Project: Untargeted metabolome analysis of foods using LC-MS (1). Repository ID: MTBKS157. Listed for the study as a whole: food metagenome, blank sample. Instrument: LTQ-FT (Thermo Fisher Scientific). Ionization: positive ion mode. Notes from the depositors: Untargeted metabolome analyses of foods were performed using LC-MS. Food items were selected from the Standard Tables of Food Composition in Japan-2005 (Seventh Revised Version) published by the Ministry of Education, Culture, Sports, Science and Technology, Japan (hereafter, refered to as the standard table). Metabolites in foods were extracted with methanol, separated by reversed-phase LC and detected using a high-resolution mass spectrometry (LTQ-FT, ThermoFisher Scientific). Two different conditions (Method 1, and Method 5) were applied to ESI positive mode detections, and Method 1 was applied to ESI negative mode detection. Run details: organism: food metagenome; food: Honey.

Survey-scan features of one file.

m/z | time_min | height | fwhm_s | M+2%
367.196 | 33.77 | 5.4e4 | 18 | -
365.134 | 33.77 | 4.6e4 | 18 | -
1010.442 | 33.77 | 1.6e4 | 18 | -
384.223 | 33.80 | 8.0e4 | 18 | -
262.191 | 33.80 | 4.1e4 | 9 | -
349.185 | 33.80 | 2.6e4 | 18 | -
327.134 | 33.80 | 2.5e4 | 14 | -
755.367 | 33.80 | 2.2e4 | 14 | -
1010.943 | 33.80 | 1.7e4 | 23 | -
733.384 | 33.80 | 1.4e4 | 11 | -
544.297 | 33.80 | 1.4e4 | 13 | -
789.198 | 33.80 | 1.4e4 | 16 | -
405.152 | 33.83 | 4.1e4 | 27 | -
504.232 | 33.83 | 1.3e4 | 16 | -
262.191 | 33.88 | 5.4e4 | 7 | -
390.181 | 33.88 | 1.5e4 | 27 | -
204.087 | 33.91 | 1.4e4 | 78 | -
536.774 | 33.94 | 2.2e4 | 17 | -
613.803 | 33.94 | 1.9e4 | 15 | -
464.260 | 33.97 | 3.3e4 | 26 | -
613.811 | 33.97 | 2.2e4 | 26 | -
690.535 | 33.97 | 2.2e4 | 40 | -
394.601 | 33.97 | 1.3e4 | 13 | -
690.512 | 34.00 | 1.8e4 | 10 | -
321.014 | 34.05 | 2.0e4 | 7 | -
576.097 | 34.08 | 2.1e4 | 5 | -
789.158 | 34.17 | 1.3e4 | 30 | -
789.140 | 34.20 | 1.4e4 | 7 | -
552.404 | 34.20 | 1.3e4 | 14 | -
589.307 | 34.23 | 1.7e4 | 63 | -
349.139 | 34.26 | 3.0e4 | 28 | -
455.747 | 34.26 | 1.5e4 | 21 | -
690.499 | 34.46 | 1.9e4 | 28 | -
613.821 | 34.49 | 1.6e4 | 9 | -
552.409 | 34.52 | 1.4e4 | 26 | -
613.790 | 34.55 | 2.0e4 | 12 | -
405.152 | 34.61 | 3.9e4 | 24 | -
613.810 | 34.61 | 2.5e4 | 14 | -
591.312 | 34.61 | 2.0e4 | 12 | -
552.430 | 34.61 | 1.7e4 | 5 | -
631.251 | 34.61 | 1.4e4 | 23 | -
631.344 | 34.61 | 1.4e4 | 14 | -
733.359 | 34.64 | 3.0e4 | 10 | -
609.269 | 34.64 | 2.9e4 | 12 | -
690.521 | 34.64 | 2.2e4 | 17 | -
823.281 | 34.64 | 2.2e4 | 14 | 32
412.254 | 34.64 | 1.6e4 | 12 | -
715.329 | 34.64 | 1.5e4 | 19 | -
786.296 | 34.64 | 1.4e4 | 9 | -
731.324 | 34.67 | 4.6e4 | 14 | 19
750.412 | 34.67 | 4.4e4 | 10 | 10
771.341 | 34.67 | 3.8e4 | 12 | -
349.186 | 34.67 | 3.5e4 | 16 | -
577.251 | 34.67 | 1.3e4 | 10 | -
365.134 | 34.70 | 7.6e4 | 39 | -
398.238 | 34.70 | 1.5e4 | 16 | -
552.420 | 34.70 | 1.4e4 | 23 | -
717.391 | 34.70 | 1.4e4 | 12 | -
613.799 | 34.72 | 2.2e4 | 17 | -
690.507 | 34.75 | 2.1e4 | 12 | -
789.146 | 34.75 | 1.6e4 | 30 | -
380.134 | 34.75 | 1.5e4 | 23 | -
1001.436 | 34.75 | 1.4e4 | 25 | -
613.784 | 34.78 | 2.1e4 | 16 | -
739.372 | 34.78 | 1.7e4 | 24 | -
318.202 | 34.81 | 5.2e4 | 12 | -
560.275 | 34.81 | 2.0e4 | 11 | -
668.396 | 34.84 | 6.2e4 | 14 | 5
690.489 | 34.84 | 1.7e4 | 14 | -
613.769 | 34.84 | 1.7e4 | 9 | -
513.254 | 34.84 | 1.4e4 | 19 | -
1001.605 | 34.87 | 1.9e4 | 17 | -
690.515 | 34.90 | 2.0e4 | 9 | -
613.792 | 34.90 | 2.0e4 | 9 | -
457.181 | 34.90 | 1.3e4 | 11 | -
450.197 | 34.96 | 1.6e4 | 16 | -
715.328 | 34.96 | 1.4e4 | 16 | -
457.182 | 34.96 | 1.4e4 | 9 | -
204.086 | 34.96 | 1.3e4 | 18 | -
368.228 | 34.99 | 5.5e4 | 32 | -
652.401 | 34.99 | 4.6e4 | 12 | 8
373.183 | 34.99 | 4.5e4 | 22 | -
302.207 | 34.99 | 3.4e4 | 14 | -
690.531 | 34.99 | 2.1e4 | 12 | -
613.809 | 34.99 | 2.1e4 | 9 | -
789.176 | 34.99 | 1.6e4 | 9 | -
552.430 | 34.99 | 1.3e4 | 12 | -
389.157 | 35.02 | 2.9e4 | 42 | -
414.045 | 35.11 | 2.9e4 | 22 | -
389.178 | 35.14 | 8.0e4 | 16 | -
928.113 | 35.14 | 1.5e4 | 14 | -
612.250 | 35.17 | 3.5e4 | 14 | -
595.223 | 35.17 | 1.7e4 | 16 | -
613.839 | 35.17 | 1.5e4 | 9 | -
1055.790 | 35.23 | 2.0e4 | 27 | -
352.102 | 35.23 | 1.5e4 | 13 | -
295.128 | 35.23 | 1.4e4 | 13 | -
522.266 | 35.26 | 1.9e4 | 19 | -
552.435 | 35.26 | 1.6e4 | 68 | -
329.113 | 35.29 | 2.0e4 | 17 | -
391.284 | 35.29 | 1.4e4 | 147 | -
1145.346 | 35.32 | 1.7e4 | 17 | -
1055.624 | 35.32 | 1.7e4 | 29 | -
904.962 | 35.32 | 1.6e4 | 25 | -
690.509 | 35.32 | 1.5e4 | 11 | -
905.248 | 35.35 | 2.6e4 | 23 | -
1144.919 | 35.35 | 2.3e4 | 11 | -
905.105 | 35.35 | 2.0e4 | 13 | -
1055.456 | 35.35 | 2.0e4 | 19 | -
1145.062 | 35.35 | 1.5e4 | 15 | -
1056.290 | 35.35 | 1.4e4 | 15 | -
904.820 | 35.35 | 1.3e4 | 21 | -
509.176 | 35.38 | 2.6e4 | 15 | -
1145.202 | 35.38 | 1.6e4 | 17 | -
1028.614 | 35.41 | 2.4e4 | 29 | -
1028.448 | 35.41 | 2.1e4 | 34 | -
905.392 | 35.41 | 1.3e4 | 27 | -
429.165 | 35.45 | 3.5e4 | 14 | -
431.181 | 35.45 | 2.7e4 | 25 | -
881.954 | 35.45 | 1.8e4 | 21 | -
613.823 | 35.45 | 1.6e4 | 8 | -
881.669 | 35.48 | 2.3e4 | 22 | -
882.097 | 35.48 | 2.1e4 | 31 | -
690.556 | 35.48 | 1.5e4 | 23 | -
881.812 | 35.51 | 2.2e4 | 24 | -
1028.949 | 35.55 | 2.3e4 | 31 | -
1029.115 | 35.55 | 1.6e4 | 29 | -
1028.781 | 35.58 | 3.2e4 | 22 | -
259.108 | 35.58 | 2.2e4 | 12 | -
1029.281 | 35.58 | 1.7e4 | 18 | -
882.241 | 35.61 | 1.9e4 | 23 | -
858.518 | 35.61 | 1.4e4 | 15 | -
506.187 | 35.61 | 1.4e4 | 19 | -
858.662 | 35.64 | 1.4e4 | 24 | -
1001.940 | 35.68 | 2.4e4 | 12 | -
527.187 | 35.68 | 1.5e4 | 15 | -
1028.280 | 35.68 | 1.3e4 | 32 | -
858.949 | 35.71 | 2.2e4 | 7 | -
347.123 | 35.71 | 1.6e4 | 36 | -
1001.271 | 35.71 | 1.5e4 | 20 | -
589.307 | 35.74 | 5.2e4 | 25 | -
190.050 | 35.74 | 2.0e4 | 7 | -
858.805 | 35.74 | 1.7e4 | 18 | -
190.049 | 35.74 | 1.4e4 | 7 | -
205.143 | 35.74 | 1.4e4 | 15 | -
613.804 | 35.77 | 2.1e4 | 9 | -
690.525 | 35.77 | 2.0e4 | 12 | -
1001.439 | 35.77 | 1.8e4 | 22 | -
552.427 | 35.77 | 1.4e4 | 12 | -
1001.605 | 35.79 | 2.5e4 | 24 | -
407.238 | 35.83 | 1.5e4 | 21 | -
690.544 | 35.88 | 2.7e4 | 39 | -
613.824 | 35.91 | 2.1e4 | 15 | -
1381.042 | 35.99 | 1.3e4 | 19 | -
690.531 | 36.02 | 3.1e4 | 8 | -
424.946 | 36.02 | 1.6e4 | 8 | -
613.816 | 36.08 | 2.8e4 | 29 | -
552.442 | 36.08 | 1.8e4 | 23 | -
424.957 | 36.08 | 1.4e4 | 10 | -
540.243 | 36.11 | 6.0e4 | 30 | -
552.413 | 36.11 | 1.7e4 | 17 | -
822.699 | 36.11 | 1.5e4 | 10 | -
424.938 | 36.11 | 1.5e4 | 27 | -
394.586 | 36.11 | 1.4e4 | 20 | -
556.238 | 36.11 | 1.3e4 | 13 | -
325.113 | 36.13 | 3.3e4 | 18 | -
690.522 | 36.13 | 2.2e4 | 14 | -
613.786 | 36.13 | 1.6e4 | 10 | -
613.804 | 36.16 | 2.4e4 | 15 | -
191.053 | 36.19 | 2.6e4 | 25 | -
552.419 | 36.19 | 1.8e4 | 22 | -
1380.987 | 36.19 | 1.8e4 | 20 | -
394.582 | 36.19 | 1.5e4 | 11 | -
987.644 | 36.19 | 1.4e4 | 8 | -
613.774 | 36.22 | 2.0e4 | 8 | -
690.492 | 36.22 | 1.9e4 | 10 | -
424.934 | 36.22 | 1.5e4 | 15 | -
796.027 | 36.22 | 1.3e4 | 13 | -
789.145 | 36.25 | 1.8e4 | 12 | -
954.830 | 36.25 | 1.5e4 | 18 | -
613.795 | 36.27 | 2.8e4 | 23 | -
303.134 | 36.30 | 4.5e4 | 17 | -
868.731 | 36.30 | 2.0e4 | 12 | -
868.563 | 36.30 | 2.0e4 | 23 | -
394.591 | 36.30 | 1.7e4 | 25 | -
187.132 | 36.33 | 3.4e4 | 6 | -
690.501 | 36.33 | 1.8e4 | 7 | -
613.782 | 36.33 | 1.7e4 | 8 | -
954.631 | 36.33 | 1.7e4 | 20 | -
795.528 | 36.33 | 1.6e4 | 17 | -
954.430 | 36.33 | 1.5e4 | 20 | -
987.041 | 36.33 | 1.5e4 | 20 | -
428.258 | 36.35 | 2.1e4 | 12 | -
841.724 | 36.35 | 1.8e4 | 8 | -
954.835 | 36.35 | 1.6e4 | 10 | -
841.886 | 36.35 | 1.5e4 | 8 | -
205.143 | 36.35 | 1.5e4 | 21 | -
768.852 | 36.35 | 1.5e4 | 20 | -
955.234 | 36.35 | 1.5e4 | 7 | -
187.133 | 36.38 | 7.0e4 | 13 | -
